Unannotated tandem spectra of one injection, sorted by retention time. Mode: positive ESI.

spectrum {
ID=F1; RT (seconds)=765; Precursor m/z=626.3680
| Product m/z | abundance |
| ----- | ----- |
| 345.168 | 100 |
| 327.157 | 60 |
| 285.147 | 58 |
| 415.206 | 56 |
| 397.197 | 25 |
| 309.144 | 22 |
| 299.161 | 20 |
| 179.069 | 18 |
| 267.140 | 17 |
| 177.127 | 15 |
| 346.177 | 14 |
| 243.099 | 12 |
| 107.047 | 12 |
| 269.118 | 11 |
| 308.153 | 10 |
| 317.174 | 10 |
| 243.136 | 9 |
| 355.190 | 9 |
}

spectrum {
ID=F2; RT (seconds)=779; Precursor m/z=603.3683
| Product m/z | abundance |
| ----- | ----- |
| 163.074 | 100 |
| 313.179 | 78 |
| 295.168 | 44 |
| 383.219 | 43 |
| 107.084 | 16 |
| 135.078 | 15 |
| 133.065 | 14 |
| 277.159 | 13 |
| 163.112 | 12 |
| 203.142 | 12 |
| 365.206 | 11 |
| 267.172 | 10 |
| 164.078 | 8 |
| 255.134 | 7 |
| 314.178 | 7 |
| 107.048 | 7 |
| 296.173 | 5 |
| 149.095 | 5 |
}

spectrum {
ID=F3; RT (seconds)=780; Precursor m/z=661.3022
| Product m/z | abundance |
| ----- | ----- |
| 661.300 | 100 |
| 575.263 | 19 |
| 515.238 | 9 |
| 576.269 | 3 |
| 473.221 | 3 |
| 516.251 | 1 |
| 547.268 | 1 |
| 109.104 | 1 |
| 575.381 | 1 |
| 509.401 | 1 |
| 314.268 | 1 |
| 203.139 | 1 |
| 217.194 | 1 |
| 439.346 | 1 |
| 213.109 | 1 |
| 161.055 | 1 |
| 191.188 | 1 |
| 458.212 | 1 |
}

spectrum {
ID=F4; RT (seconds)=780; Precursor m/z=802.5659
| Product m/z | abundance |
| ----- | ----- |
| 313.272 | 100 |
| 349.234 | 55 |
| 507.399 | 48 |
| 587.462 | 35 |
| 547.437 | 32 |
| 467.371 | 31 |
| 227.127 | 31 |
| 588.466 | 25 |
| 275.202 | 24 |
| 269.175 | 21 |
| 229.142 | 21 |
| 334.244 | 17 |
| 314.274 | 17 |
| 605.465 | 16 |
| 184.074 | 13 |
| 367.241 | 13 |
| 95.083 | 13 |
| 133.102 | 12 |
}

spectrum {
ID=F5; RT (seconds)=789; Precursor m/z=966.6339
| Product m/z | abundance |
| ----- | ----- |
| 313.273 | 100 |
| 507.402 | 77 |
| 591.497 | 71 |
| 335.255 | 62 |
| 261.219 | 54 |
| 269.173 | 23 |
| 573.485 | 17 |
| 351.253 | 14 |
| 508.401 | 14 |
| 314.274 | 12 |
| 592.492 | 12 |
| 145.049 | 9 |
| 163.058 | 9 |
| 243.208 | 8 |
| 195.138 | 8 |
| 262.226 | 8 |
| 149.128 | 7 |
| 339.179 | 6 |
}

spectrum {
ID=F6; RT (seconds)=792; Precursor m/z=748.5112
| Product m/z | abundance |
| ----- | ----- |
| 587.463 | 100 |
| 571.469 | 82 |
| 313.273 | 27 |
| 588.473 | 24 |
| 529.420 | 18 |
| 572.473 | 16 |
| 183.038 | 14 |
| 275.197 | 12 |
| 421.269 | 12 |
| 315.230 | 9 |
| 241.194 | 9 |
| 259.205 | 8 |
| 257.190 | 8 |
| 467.365 | 7 |
| 569.449 | 6 |
| 331.224 | 5 |
| 133.099 | 5 |
| 239.237 | 5 |
}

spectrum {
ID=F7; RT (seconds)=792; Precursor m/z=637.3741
| Product m/z | abundance |
| ----- | ----- |
| 295.167 | 100 |
| 277.161 | 33 |
| 365.212 | 28 |
| 443.239 | 24 |
| 313.177 | 18 |
| 355.187 | 18 |
| 337.182 | 16 |
| 177.124 | 15 |
| 107.047 | 14 |
| 383.223 | 13 |
| 267.172 | 8 |
| 199.111 | 6 |
| 183.110 | 5 |
| 137.097 | 5 |
| 323.180 | 5 |
| 338.175 | 5 |
| 119.085 | 5 |
| 296.169 | 5 |
}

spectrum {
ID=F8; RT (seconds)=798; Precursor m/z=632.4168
| Product m/z | abundance |
| ----- | ----- |
| 295.166 | 100 |
| 337.179 | 39 |
| 277.157 | 34 |
| 443.240 | 27 |
| 365.207 | 19 |
| 313.180 | 18 |
| 383.226 | 16 |
| 296.171 | 15 |
| 355.192 | 14 |
| 267.173 | 11 |
| 211.103 | 10 |
| 199.109 | 7 |
| 225.123 | 7 |
| 143.105 | 6 |
| 249.162 | 6 |
| 425.227 | 5 |
| 137.100 | 5 |
| 278.157 | 5 |
}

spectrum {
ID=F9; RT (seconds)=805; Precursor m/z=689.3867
| Product m/z | abundance |
| ----- | ----- |
| 295.169 | 100 |
| 296.171 | 37 |
| 313.179 | 37 |
| 149.096 | 37 |
| 277.157 | 36 |
| 383.219 | 31 |
| 365.210 | 30 |
| 399.195 | 24 |
| 505.259 | 21 |
| 506.258 | 17 |
| 384.223 | 17 |
| 107.048 | 16 |
| 366.213 | 15 |
| 314.182 | 13 |
| 400.195 | 13 |
| 278.160 | 12 |
| 267.171 | 11 |
| 313.271 | 10 |
}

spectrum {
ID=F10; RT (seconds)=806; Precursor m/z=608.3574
| Product m/z | abundance |
| ----- | ----- |
| 309.147 | 100 |
| 361.178 | 55 |
| 177.054 | 39 |
| 397.198 | 33 |
| 379.188 | 22 |
| 293.114 | 11 |
| 310.150 | 10 |
| 178.059 | 9 |
| 291.139 | 8 |
| 281.154 | 8 |
| 362.182 | 7 |
| 327.159 | 6 |
| 177.089 | 6 |
| 149.095 | 5 |
| 175.075 | 5 |
| 177.126 | 4 |
| 145.028 | 4 |
| 398.199 | 4 |
}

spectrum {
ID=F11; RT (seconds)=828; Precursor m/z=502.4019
| Product m/z | abundance |
| ----- | ----- |
| 229.143 | 100 |
| 313.272 | 81 |
| 467.369 | 80 |
| 485.361 | 58 |
| 314.275 | 12 |
| 486.362 | 12 |
| 502.406 | 10 |
| 468.374 | 10 |
| 173.116 | 7 |
| 230.145 | 6 |
| 155.107 | 5 |
| 109.099 | 5 |
| 205.194 | 4 |
| 397.309 | 4 |
| 279.157 | 3 |
| 453.336 | 2 |
| 281.172 | 2 |
}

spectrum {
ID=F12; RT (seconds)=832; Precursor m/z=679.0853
| Product m/z | abundance |
| ----- | ----- |
| 423.362 | 100 |
| 441.370 | 49 |
| 424.363 | 41 |
| 191.178 | 34 |
| 217.194 | 16 |
| 295.168 | 12 |
| 442.369 | 12 |
| 109.100 | 11 |
| 405.351 | 11 |
| 201.163 | 10 |
| 189.162 | 10 |
| 127.110 | 10 |
| 203.178 | 9 |
| 219.172 | 9 |
| 247.206 | 8 |
| 215.177 | 8 |
| 443.239 | 8 |
| 121.099 | 8 |
}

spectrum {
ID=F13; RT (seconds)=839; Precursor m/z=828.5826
| Product m/z | abundance |
| ----- | ----- |
| 615.492 | 100 |
| 489.355 | 59 |
| 335.257 | 54 |
| 337.272 | 54 |
| 531.400 | 34 |
| 616.500 | 26 |
| 261.222 | 12 |
| 828.576 | 11 |
| 229.142 | 11 |
| 597.481 | 10 |
| 490.354 | 9 |
| 339.293 | 7 |
| 373.181 | 7 |
| 336.259 | 7 |
| 338.276 | 6 |
| 81.072 | 6 |
| 109.098 | 6 |
| 155.105 | 6 |
}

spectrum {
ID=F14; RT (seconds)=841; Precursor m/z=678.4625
| Product m/z | abundance |
| ----- | ----- |
| 519.362 | 100 |
| 520.367 | 67 |
| 678.458 | 67 |
| 263.122 | 8 |
| 295.164 | 8 |
| 608.416 | 7 |
| 632.415 | 7 |
| 574.424 | 6 |
| 533.379 | 6 |
| 335.260 | 6 |
| 519.429 | 6 |
| 521.370 | 5 |
| 264.129 | 5 |
| 631.419 | 5 |
| 573.401 | 4 |
| 207.100 | 4 |
| 322.130 | 3 |
| 594.391 | 3 |
}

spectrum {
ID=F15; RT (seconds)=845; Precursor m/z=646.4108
| Product m/z | abundance |
| ----- | ----- |
| 311.162 | 100 |
| 629.383 | 57 |
| 299.196 | 52 |
| 313.178 | 41 |
| 371.223 | 36 |
| 533.293 | 30 |
| 255.101 | 24 |
| 300.200 | 22 |
| 491.237 | 20 |
| 583.374 | 19 |
| 445.243 | 15 |
| 125.097 | 13 |
| 369.199 | 11 |
| 630.385 | 10 |
| 165.128 | 9 |
| 283.165 | 9 |
| 163.073 | 9 |
| 215.065 | 9 |
}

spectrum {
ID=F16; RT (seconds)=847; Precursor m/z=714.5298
| Product m/z | abundance |
| ----- | ----- |
| 225.148 | 100 |
| 135.079 | 37 |
| 191.141 | 21 |
| 173.130 | 16 |
| 226.150 | 12 |
| 133.100 | 11 |
| 295.165 | 10 |
| 149.095 | 8 |
| 455.348 | 8 |
| 552.461 | 7 |
| 439.358 | 6 |
| 379.298 | 6 |
| 313.177 | 6 |
| 149.132 | 6 |
| 175.147 | 5 |
| 107.085 | 5 |
| 207.140 | 4 |
| 161.134 | 4 |
}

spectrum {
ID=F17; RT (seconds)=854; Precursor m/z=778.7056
| Product m/z | abundance |
| ----- | ----- |
| 338.340 | 100 |
| 339.342 | 22 |
| 423.359 | 19 |
| 441.367 | 12 |
| 321.312 | 6 |
| 97.100 | 3 |
| 340.346 | 3 |
| 189.164 | 3 |
| 442.371 | 2 |
| 203.176 | 2 |
| 440.367 | 2 |
}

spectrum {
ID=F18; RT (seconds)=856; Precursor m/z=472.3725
| Product m/z | abundance |
| ----- | ----- |
| 171.064 | 100 |
| 455.350 | 34 |
| 153.054 | 26 |
| 437.341 | 20 |
| 472.374 | 18 |
| 283.190 | 16 |
| 395.314 | 10 |
| 205.196 | 7 |
| 231.172 | 6 |
| 249.184 | 5 |
| 438.342 | 5 |
| 121.102 | 5 |
| 95.086 | 5 |
| 453.374 | 5 |
| 456.351 | 4 |
| 109.101 | 4 |
| 263.198 | 4 |
| 235.169 | 4 |
}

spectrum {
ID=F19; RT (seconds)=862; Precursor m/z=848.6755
| Product m/z | abundance |
| ----- | ----- |
| 423.360 | 100 |
| 193.157 | 50 |
| 458.396 | 27 |
| 441.370 | 25 |
| 391.279 | 21 |
| 219.210 | 17 |
| 424.365 | 17 |
| 405.351 | 14 |
| 149.023 | 13 |
| 205.193 | 12 |
| 179.140 | 8 |
| 217.158 | 7 |
| 167.032 | 5 |
| 223.168 | 5 |
| 442.373 | 4 |
| 187.146 | 4 |
| 459.395 | 4 |
| 279.159 | 4 |
}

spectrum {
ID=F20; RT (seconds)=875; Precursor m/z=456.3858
| Product m/z | abundance |
| ----- | ----- |
| 439.355 | 100 |
| 211.169 | 59 |
| 440.358 | 24 |
| 421.344 | 20 |
| 205.194 | 11 |
| 437.375 | 9 |
| 438.379 | 8 |
| 422.344 | 7 |
| 175.148 | 6 |
| 135.116 | 6 |
| 109.102 | 5 |
| 212.171 | 5 |
| 149.131 | 5 |
| 233.153 | 5 |
| 438.344 | 4 |
| 437.339 | 4 |
| 201.127 | 4 |
| 207.174 | 4 |
}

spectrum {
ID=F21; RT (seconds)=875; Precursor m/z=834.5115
| Product m/z | abundance |
| ----- | ----- |
| 295.167 | 100 |
| 277.157 | 70 |
| 383.222 | 54 |
| 313.175 | 37 |
| 365.212 | 13 |
| 384.222 | 13 |
| 267.172 | 12 |
| 661.448 | 11 |
| 417.201 | 11 |
| 105.033 | 11 |
| 278.161 | 10 |
| 277.208 | 8 |
| 279.173 | 8 |
| 237.131 | 7 |
| 225.129 | 6 |
| 296.176 | 6 |
| 555.376 | 5 |
| 173.134 | 5 |
}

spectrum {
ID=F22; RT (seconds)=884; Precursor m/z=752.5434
| Product m/z | abundance |
| ----- | ----- |
| 591.491 | 100 |
| 575.499 | 61 |
| 592.502 | 27 |
| 183.041 | 16 |
| 576.509 | 13 |
| 337.141 | 12 |
| 95.084 | 9 |
| 313.272 | 9 |
| 421.263 | 7 |
| 109.100 | 6 |
| 467.376 | 6 |
| 181.158 | 5 |
| 279.233 | 4 |
| 123.115 | 4 |
| 261.226 | 4 |
| 575.371 | 3 |
| 139.111 | 3 |
| 211.151 | 3 |
}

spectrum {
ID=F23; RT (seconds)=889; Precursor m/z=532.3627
| Product m/z | abundance |
| ----- | ----- |
| 175.038 | 100 |
| 147.044 | 48 |
| 192.065 | 19 |
| 159.043 | 17 |
| 189.056 | 14 |
| 187.040 | 13 |
| 176.042 | 8 |
| 173.059 | 8 |
| 131.049 | 6 |
| 145.067 | 5 |
| 125.133 | 4 |
| 205.047 | 4 |
| 532.357 | 4 |
| 191.183 | 3 |
| 85.103 | 3 |
| 201.056 | 2 |
}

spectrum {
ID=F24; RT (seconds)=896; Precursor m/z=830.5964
| Product m/z | abundance |
| ----- | ----- |
| 339.287 | 100 |
| 533.417 | 76 |
| 617.508 | 72 |
| 337.271 | 57 |
| 335.256 | 32 |
| 261.221 | 30 |
| 269.172 | 21 |
| 618.509 | 18 |
| 491.369 | 16 |
| 229.143 | 14 |
| 599.501 | 13 |
| 340.296 | 12 |
| 830.597 | 11 |
| 265.259 | 10 |
| 534.416 | 10 |
| 351.248 | 9 |
| 161.131 | 8 |
| 338.282 | 8 |
}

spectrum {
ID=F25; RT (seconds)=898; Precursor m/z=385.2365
| Product m/z | abundance |
| ----- | ----- |
| 297.183 | 100 |
| 385.237 | 15 |
| 173.095 | 15 |
| 298.186 | 14 |
| 279.171 | 13 |
| 367.222 | 10 |
| 255.136 | 9 |
| 201.125 | 4 |
| 241.125 | 4 |
| 213.127 | 3 |
| 269.189 | 3 |
| 315.193 | 3 |
| 111.083 | 3 |
| 145.102 | 3 |
| 255.173 | 3 |
| 280.179 | 2 |
| 175.075 | 2 |
}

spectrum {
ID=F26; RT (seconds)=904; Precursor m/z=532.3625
| Product m/z | abundance |
| ----- | ----- |
| 175.038 | 100 |
| 147.044 | 95 |
| 159.043 | 30 |
| 173.059 | 22 |
| 187.039 | 16 |
| 131.049 | 13 |
| 192.065 | 9 |
| 189.054 | 9 |
| 497.394 | 8 |
| 145.064 | 8 |
| 437.374 | 7 |
| 109.100 | 6 |
| 176.041 | 5 |
| 148.047 | 5 |
| 149.021 | 5 |
| 129.033 | 5 |
| 205.047 | 5 |
| 201.054 | 5 |
}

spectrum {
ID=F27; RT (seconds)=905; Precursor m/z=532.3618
| Product m/z | abundance |
| ----- | ----- |
| 147.043 | 100 |
| 175.039 | 86 |
| 159.042 | 44 |
| 131.047 | 20 |
| 189.053 | 15 |
| 173.060 | 15 |
| 187.038 | 14 |
| 145.065 | 11 |
| 205.049 | 6 |
| 192.064 | 6 |
| 133.027 | 6 |
| 497.397 | 6 |
| 109.102 | 5 |
| 201.052 | 5 |
| 176.041 | 5 |
| 161.057 | 4 |
| 177.055 | 3 |
| 247.053 | 3 |
}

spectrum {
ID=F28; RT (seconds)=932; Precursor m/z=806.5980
| Product m/z | abundance |
| ----- | ----- |
| 313.272 | 100 |
| 337.271 | 54 |
| 467.369 | 50 |
| 263.236 | 20 |
| 575.503 | 19 |
| 314.274 | 14 |
| 468.371 | 9 |
| 373.185 | 8 |
| 338.273 | 8 |
| 331.283 | 8 |
| 245.226 | 6 |
| 593.507 | 6 |
| 229.140 | 6 |
| 806.593 | 5 |
| 576.506 | 4 |
| 109.100 | 4 |
| 611.408 | 4 |
| 299.148 | 4 |
}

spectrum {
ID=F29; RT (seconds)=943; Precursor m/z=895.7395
| Product m/z | abundance |
| ----- | ----- |
| 415.354 | 100 |
| 445.366 | 70 |
| 151.075 | 34 |
| 416.358 | 19 |
| 191.107 | 11 |
| 446.371 | 11 |
| 139.074 | 10 |
| 205.121 | 9 |
| 289.286 | 8 |
| 177.092 | 6 |
| 307.298 | 6 |
| 165.091 | 4 |
| 193.084 | 4 |
| 463.368 | 3 |
| 219.136 | 3 |
| 445.425 | 3 |
| 221.118 | 3 |
| 427.352 | 3 |
}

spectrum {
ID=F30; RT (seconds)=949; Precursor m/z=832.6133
| Product m/z | abundance |
| ----- | ----- |
| 339.287 | 100 |
| 493.388 | 57 |
| 337.271 | 40 |
| 601.516 | 34 |
| 619.527 | 28 |
| 229.142 | 28 |
| 441.367 | 16 |
| 620.530 | 13 |
| 602.521 | 10 |
| 263.233 | 10 |
| 340.292 | 9 |
| 287.187 | 7 |
| 109.101 | 7 |
| 173.119 | 6 |
| 494.408 | 6 |
| 129.053 | 6 |
| 832.610 | 4 |
| 325.285 | 4 |
}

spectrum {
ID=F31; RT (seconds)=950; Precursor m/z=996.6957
| Product m/z | abundance |
| ----- | ----- |
| 996.692 | 100 |
| 93.069 | 70 |
| 313.270 | 64 |
| 109.099 | 60 |
| 467.371 | 54 |
| 119.086 | 53 |
| 273.187 | 44 |
| 239.240 | 43 |
| 131.083 | 42 |
| 227.128 | 41 |
| 137.096 | 39 |
| 135.079 | 39 |
| 91.054 | 38 |
| 159.117 | 37 |
| 145.097 | 36 |
| 95.086 | 35 |
| 171.116 | 34 |
| 173.131 | 34 |
}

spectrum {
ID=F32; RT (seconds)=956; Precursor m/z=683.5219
| Product m/z | abundance |
| ----- | ----- |
| 308.148 | 100 |
| 382.219 | 25 |
| 364.210 | 22 |
| 494.345 | 18 |
| 309.149 | 9 |
| 326.160 | 7 |
| 290.135 | 6 |
| 262.143 | 6 |
| 420.275 | 5 |
| 280.154 | 4 |
| 95.048 | 4 |
| 495.351 | 3 |
| 165.127 | 3 |
| 383.222 | 3 |
| 181.122 | 3 |
| 109.099 | 3 |
| 438.287 | 3 |
| 550.402 | 3 |
}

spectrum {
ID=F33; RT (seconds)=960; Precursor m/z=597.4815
| Product m/z | abundance |
| ----- | ----- |
| 264.122 | 100 |
| 282.134 | 29 |
| 338.194 | 28 |
| 192.136 | 11 |
| 265.127 | 7 |
| 163.110 | 6 |
| 190.121 | 5 |
| 236.127 | 4 |
| 302.102 | 3 |
| 319.125 | 3 |
| 339.203 | 3 |
| 177.053 | 3 |
| 193.142 | 3 |
| 283.136 | 3 |
| 168.099 | 2 |
| 285.240 | 2 |
}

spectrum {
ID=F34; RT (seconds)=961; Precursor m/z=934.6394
| Product m/z | abundance |
| ----- | ----- |
| 749.420 | 100 |
| 527.298 | 90 |
| 693.359 | 77 |
| 934.635 | 61 |
| 471.235 | 59 |
| 637.297 | 57 |
| 581.235 | 42 |
| 415.174 | 41 |
| 750.425 | 29 |
| 805.484 | 23 |
| 731.411 | 22 |
| 694.362 | 20 |
| 219.174 | 20 |
| 528.302 | 19 |
| 583.361 | 18 |
| 675.349 | 16 |
| 639.421 | 15 |
| 638.299 | 12 |
}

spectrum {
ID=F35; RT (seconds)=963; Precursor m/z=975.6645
| Product m/z | abundance |
| ----- | ----- |
| 975.670 | 100 |
| 159.107 | 15 |
| 397.299 | 15 |
| 179.142 | 8 |
| 478.888 | 8 |
| 455.350 | 8 |
| 203.105 | 8 |
| 213.120 | 7 |
| 95.086 | 7 |
| 392.317 | 7 |
| 385.316 | 6 |
| 109.104 | 6 |
| 377.331 | 6 |
| 81.071 | 6 |
| 256.172 | 6 |
| 331.301 | 6 |
| 274.217 | 6 |
| 136.154 | 6 |
}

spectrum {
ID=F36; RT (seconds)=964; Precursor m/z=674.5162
| Product m/z | abundance |
| ----- | ----- |
| 313.271 | 100 |
| 267.157 | 32 |
| 193.123 | 19 |
| 401.253 | 16 |
| 385.344 | 12 |
| 239.234 | 11 |
| 121.098 | 9 |
| 199.131 | 9 |
| 109.101 | 7 |
| 147.115 | 7 |
| 95.083 | 6 |
| 505.380 | 6 |
| 674.510 | 6 |
| 133.061 | 6 |
| 107.048 | 6 |
| 283.154 | 6 |
| 201.163 | 6 |
| 639.481 | 5 |
}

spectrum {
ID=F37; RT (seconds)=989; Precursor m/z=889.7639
| Product m/z | abundance |
| ----- | ----- |
| 429.370 | 100 |
| 430.374 | 18 |
| 207.173 | 11 |
| 165.091 | 10 |
| 425.375 | 9 |
| 443.387 | 6 |
| 189.162 | 4 |
| 205.196 | 3 |
| 407.366 | 3 |
}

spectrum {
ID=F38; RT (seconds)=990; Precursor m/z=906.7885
| Product m/z | abundance |
| ----- | ----- |
| 429.369 | 100 |
| 207.174 | 68 |
| 425.374 | 40 |
| 460.412 | 18 |
| 430.372 | 17 |
| 189.163 | 13 |
| 407.368 | 9 |
| 443.388 | 9 |
| 426.379 | 7 |
| 205.191 | 6 |
| 447.342 | 5 |
| 219.208 | 5 |
| 465.364 | 5 |
| 461.417 | 4 |
| 203.151 | 4 |
| 141.162 | 3 |
| 165.091 | 3 |
| 208.179 | 3 |
}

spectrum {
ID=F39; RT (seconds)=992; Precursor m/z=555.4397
| Product m/z | abundance |
| ----- | ----- |
| 527.443 | 100 |
| 431.385 | 22 |
| 528.447 | 20 |
| 177.055 | 18 |
| 403.388 | 10 |
| 555.436 | 10 |
| 137.060 | 7 |
| 195.063 | 6 |
| 432.386 | 3 |
| 509.439 | 3 |
| 536.493 | 3 |
| 385.379 | 3 |
| 537.432 | 3 |
| 263.254 | 2 |
| 404.391 | 2 |
}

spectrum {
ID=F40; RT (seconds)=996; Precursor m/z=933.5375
| Product m/z | abundance |
| ----- | ----- |
| 933.532 | 100 |
| 520.239 | 11 |
| 606.281 | 10 |
| 575.268 | 5 |
| 313.270 | 5 |
| 447.345 | 4 |
| 548.270 | 4 |
| 519.235 | 4 |
| 337.269 | 3 |
| 915.559 | 3 |
| 515.238 | 2 |
| 593.274 | 2 |
| 605.272 | 2 |
| 575.485 | 1 |
| 915.512 | 1 |
| 547.260 | 1 |
| 263.241 | 1 |
| 899.538 | 1 |
}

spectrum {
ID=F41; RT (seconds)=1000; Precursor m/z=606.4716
| Product m/z | abundance |
| ----- | ----- |
| 177.054 | 100 |
| 195.064 | 44 |
| 527.441 | 15 |
| 555.442 | 11 |
| 145.029 | 10 |
| 137.058 | 7 |
| 178.064 | 6 |
| 301.178 | 4 |
| 528.448 | 4 |
| 95.086 | 3 |
| 431.387 | 3 |
| 187.077 | 3 |
| 259.160 | 2 |
| 429.302 | 2 |
}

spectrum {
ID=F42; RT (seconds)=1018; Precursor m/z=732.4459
| Product m/z | abundance |
| ----- | ----- |
| 595.375 | 100 |
| 655.397 | 42 |
| 596.379 | 31 |
| 656.397 | 16 |
| 297.181 | 11 |
| 315.194 | 9 |
| 314.211 | 4 |
| 357.203 | 3 |
| 175.072 | 3 |
}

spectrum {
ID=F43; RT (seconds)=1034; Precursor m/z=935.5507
| Product m/z | abundance |
| ----- | ----- |
| 935.547 | 100 |
| 607.254 | 17 |
| 638.278 | 8 |
| 575.260 | 7 |
| 661.297 | 4 |
| 438.501 | 4 |
| 551.221 | 4 |
| 552.241 | 3 |
| 637.245 | 3 |
| 608.257 | 3 |
| 637.290 | 3 |
| 623.249 | 3 |
| 547.239 | 2 |
| 165.098 | 2 |
| 313.173 | 2 |
| 639.263 | 2 |
| 423.361 | 2 |
| 576.293 | 2 |
}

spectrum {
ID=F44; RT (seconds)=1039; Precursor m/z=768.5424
| Product m/z | abundance |
| ----- | ----- |
| 383.219 | 100 |
| 295.168 | 92 |
| 279.173 | 50 |
| 313.178 | 44 |
| 663.457 | 30 |
| 277.157 | 26 |
| 365.210 | 21 |
| 384.221 | 16 |
| 267.173 | 13 |
| 237.125 | 12 |
| 664.459 | 8 |
| 557.391 | 8 |
| 296.172 | 7 |
| 441.373 | 7 |
| 471.271 | 6 |
| 297.146 | 5 |
| 293.171 | 5 |
| 225.127 | 5 |
}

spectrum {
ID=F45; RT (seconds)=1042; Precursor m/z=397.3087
| Product m/z | abundance |
| ----- | ----- |
| 397.308 | 100 |
| 379.391 | 82 |
| 379.298 | 17 |
| 380.396 | 14 |
| 255.211 | 5 |
| 175.148 | 5 |
| 95.086 | 4 |
| 135.117 | 4 |
| 247.204 | 4 |
| 205.157 | 4 |
| 203.141 | 4 |
| 380.297 | 3 |
| 199.150 | 3 |
| 165.126 | 3 |
| 159.117 | 3 |
| 85.064 | 3 |
| 361.288 | 3 |
| 161.134 | 2 |
}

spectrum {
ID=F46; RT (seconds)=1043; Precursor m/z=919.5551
| Product m/z | abundance |
| ----- | ----- |
| 919.555 | 100 |
| 622.273 | 14 |
| 536.240 | 9 |
| 411.356 | 8 |
| 591.253 | 3 |
| 537.249 | 3 |
| 535.245 | 3 |
| 623.284 | 2 |
| 609.263 | 2 |
| 393.341 | 2 |
| 395.363 | 2 |
| 563.273 | 2 |
| 575.262 | 2 |
| 438.483 | 2 |
| 902.541 | 1 |
| 521.209 | 1 |
| 867.745 | 1 |
| 319.218 | 1 |
}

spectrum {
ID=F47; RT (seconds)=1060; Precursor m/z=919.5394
| Product m/z | abundance |
| ----- | ----- |
| 591.224 | 100 |
| 919.542 | 80 |
| 592.230 | 27 |
| 531.199 | 9 |
| 593.263 | 6 |
| 677.256 | 6 |
| 575.258 | 5 |
| 885.508 | 4 |
| 593.227 | 4 |
| 177.057 | 3 |
| 641.253 | 3 |
| 581.246 | 3 |
| 105.069 | 3 |
| 606.244 | 3 |
| 447.240 | 3 |
| 489.198 | 3 |
| 622.283 | 3 |
| 117.091 | 3 |
}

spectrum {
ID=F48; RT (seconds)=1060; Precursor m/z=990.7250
| Product m/z | abundance |
| ----- | ----- |
| 93.069 | 100 |
| 119.084 | 90 |
| 95.084 | 89 |
| 109.100 | 84 |
| 105.068 | 79 |
| 159.116 | 78 |
| 147.114 | 72 |
| 121.102 | 71 |
| 339.291 | 69 |
| 597.489 | 67 |
| 157.099 | 67 |
| 131.083 | 66 |
| 81.071 | 63 |
| 171.114 | 61 |
| 107.085 | 59 |
| 155.106 | 56 |
| 149.133 | 55 |
| 145.100 | 54 |
}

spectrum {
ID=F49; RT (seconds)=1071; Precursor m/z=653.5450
| Product m/z | abundance |
| ----- | ----- |
| 264.122 | 100 |
| 282.132 | 55 |
| 394.257 | 11 |
| 192.137 | 10 |
| 265.126 | 9 |
| 383.329 | 8 |
| 283.138 | 4 |
| 190.121 | 3 |
| 339.288 | 3 |
| 203.176 | 3 |
| 365.315 | 3 |
| 262.107 | 3 |
| 191.181 | 3 |
| 384.329 | 3 |
| 236.129 | 2 |
| 281.118 | 2 |
| 161.131 | 2 |
}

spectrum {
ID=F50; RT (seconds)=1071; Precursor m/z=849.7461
| Product m/z | abundance |
| ----- | ----- |
| 425.376 | 100 |
| 407.366 | 31 |
| 426.380 | 21 |
| 245.227 | 10 |
| 163.147 | 9 |
| 231.210 | 8 |
| 299.272 | 8 |
| 177.162 | 7 |
| 205.195 | 6 |
| 408.370 | 5 |
| 203.179 | 4 |
| 217.194 | 4 |
| 219.209 | 3 |
| 424.363 | 3 |
| 207.173 | 3 |
| 189.163 | 3 |
| 191.177 | 2 |
| 229.193 | 2 |
}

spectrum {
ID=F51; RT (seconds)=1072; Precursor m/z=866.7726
| Product m/z | abundance |
| ----- | ----- |
| 425.376 | 100 |
| 426.378 | 19 |
| 442.401 | 18 |
| 407.365 | 16 |
| 245.226 | 10 |
| 177.164 | 3 |
| 231.210 | 3 |
| 121.101 | 3 |
| 443.403 | 3 |
| 424.364 | 3 |
| 163.146 | 3 |
| 571.470 | 3 |
}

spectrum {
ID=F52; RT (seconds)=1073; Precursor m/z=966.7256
| Product m/z | abundance |
| ----- | ----- |
| 261.222 | 100 |
| 313.272 | 90 |
| 467.369 | 83 |
| 966.719 | 82 |
| 119.086 | 75 |
| 95.085 | 60 |
| 277.213 | 59 |
| 109.101 | 58 |
| 91.054 | 57 |
| 133.101 | 56 |
| 273.180 | 54 |
| 107.085 | 54 |
| 121.101 | 54 |
| 159.118 | 50 |
| 93.069 | 48 |
| 105.068 | 45 |
| 239.233 | 45 |
| 143.085 | 43 |
}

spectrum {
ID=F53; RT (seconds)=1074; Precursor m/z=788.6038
| Product m/z | abundance |
| ----- | ----- |
| 411.360 | 100 |
| 395.365 | 65 |
| 412.362 | 18 |
| 393.349 | 17 |
| 317.283 | 14 |
| 396.368 | 12 |
| 299.272 | 6 |
| 157.100 | 5 |
| 133.101 | 5 |
| 145.101 | 4 |
| 135.115 | 4 |
| 131.085 | 3 |
| 383.365 | 3 |
| 275.271 | 3 |
| 394.358 | 3 |
| 149.132 | 3 |
| 159.117 | 3 |
| 253.196 | 3 |
}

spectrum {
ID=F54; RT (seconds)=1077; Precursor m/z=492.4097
| Product m/z | abundance |
| ----- | ----- |
| 195.065 | 100 |
| 177.054 | 85 |
| 475.381 | 82 |
| 476.382 | 14 |
| 196.067 | 5 |
| 145.027 | 4 |
| 178.057 | 4 |
| 457.383 | 2 |
}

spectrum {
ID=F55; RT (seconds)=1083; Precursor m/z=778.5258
| Product m/z | abundance |
| ----- | ----- |
| 295.168 | 100 |
| 383.217 | 61 |
| 313.177 | 50 |
| 533.397 | 40 |
| 365.212 | 24 |
| 639.464 | 24 |
| 277.156 | 23 |
| 314.181 | 21 |
| 384.235 | 12 |
| 267.170 | 11 |
| 296.167 | 10 |
| 417.199 | 8 |
| 161.094 | 7 |
| 199.106 | 7 |
| 184.070 | 6 |
| 183.113 | 6 |
| 487.350 | 6 |
| 239.108 | 5 |
}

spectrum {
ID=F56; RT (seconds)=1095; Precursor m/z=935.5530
| Product m/z | abundance |
| ----- | ----- |
| 935.553 | 100 |
| 606.281 | 14 |
| 707.306 | 12 |
| 520.246 | 7 |
| 575.263 | 6 |
| 708.312 | 3 |
| 607.286 | 2 |
| 548.283 | 2 |
| 521.265 | 2 |
| 519.239 | 2 |
| 607.232 | 2 |
| 515.249 | 2 |
| 706.306 | 2 |
| 690.302 | 1 |
| 917.562 | 1 |
| 593.272 | 1 |
| 576.270 | 1 |
| 657.262 | 1 |
}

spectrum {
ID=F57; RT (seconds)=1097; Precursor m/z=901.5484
| Product m/z | abundance |
| ----- | ----- |
| 901.549 | 100 |
| 593.273 | 14 |
| 548.288 | 5 |
| 533.250 | 4 |
| 592.265 | 3 |
| 594.278 | 3 |
| 814.495 | 3 |
| 520.252 | 2 |
| 520.238 | 2 |
| 339.108 | 2 |
| 549.269 | 1 |
| 519.234 | 1 |
| 883.532 | 1 |
| 757.430 | 1 |
| 757.439 | 1 |
| 99.080 | 1 |
| 117.085 | 1 |
| 884.542 | 1 |
}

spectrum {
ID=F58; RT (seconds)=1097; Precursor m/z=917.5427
| Product m/z | abundance |
| ----- | ----- |
| 917.541 | 100 |
| 589.244 | 77 |
| 590.249 | 16 |
| 675.282 | 14 |
| 529.233 | 7 |
| 899.539 | 5 |
| 676.277 | 5 |
| 674.266 | 5 |
| 900.527 | 5 |
| 883.539 | 4 |
| 561.249 | 3 |
| 501.219 | 2 |
| 453.353 | 2 |
| 591.248 | 2 |
| 605.239 | 2 |
}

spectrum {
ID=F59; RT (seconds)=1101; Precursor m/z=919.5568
| Product m/z | abundance |
| ----- | ----- |
| 919.556 | 100 |
| 575.249 | 11 |
| 691.311 | 10 |
| 590.256 | 8 |
| 591.250 | 8 |
| 641.261 | 6 |
| 593.266 | 6 |
| 902.557 | 4 |
| 109.102 | 4 |
| 99.094 | 3 |
| 99.083 | 3 |
| 885.540 | 3 |
| 117.089 | 2 |
| 259.203 | 2 |
| 594.280 | 2 |
| 125.098 | 2 |
| 576.279 | 2 |
| 121.104 | 2 |
}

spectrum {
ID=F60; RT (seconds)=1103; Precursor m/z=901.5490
| Product m/z | abundance |
| ----- | ----- |
| 901.553 | 100 |
| 339.103 | 14 |
| 607.257 | 13 |
| 469.251 | 12 |
| 175.132 | 9 |
| 357.117 | 7 |
| 883.525 | 7 |
| 593.285 | 7 |
| 608.258 | 5 |
| 340.101 | 5 |
| 97.097 | 5 |
| 424.452 | 4 |
| 95.088 | 4 |
| 115.078 | 4 |
| 117.098 | 4 |
| 712.484 | 4 |
| 195.122 | 3 |
| 245.232 | 3 |
}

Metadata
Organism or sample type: Euphorbia amygdaloides
Mass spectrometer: Maxis II q-TOF
Preparation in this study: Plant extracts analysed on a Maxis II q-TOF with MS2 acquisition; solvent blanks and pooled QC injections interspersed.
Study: Various plant parts
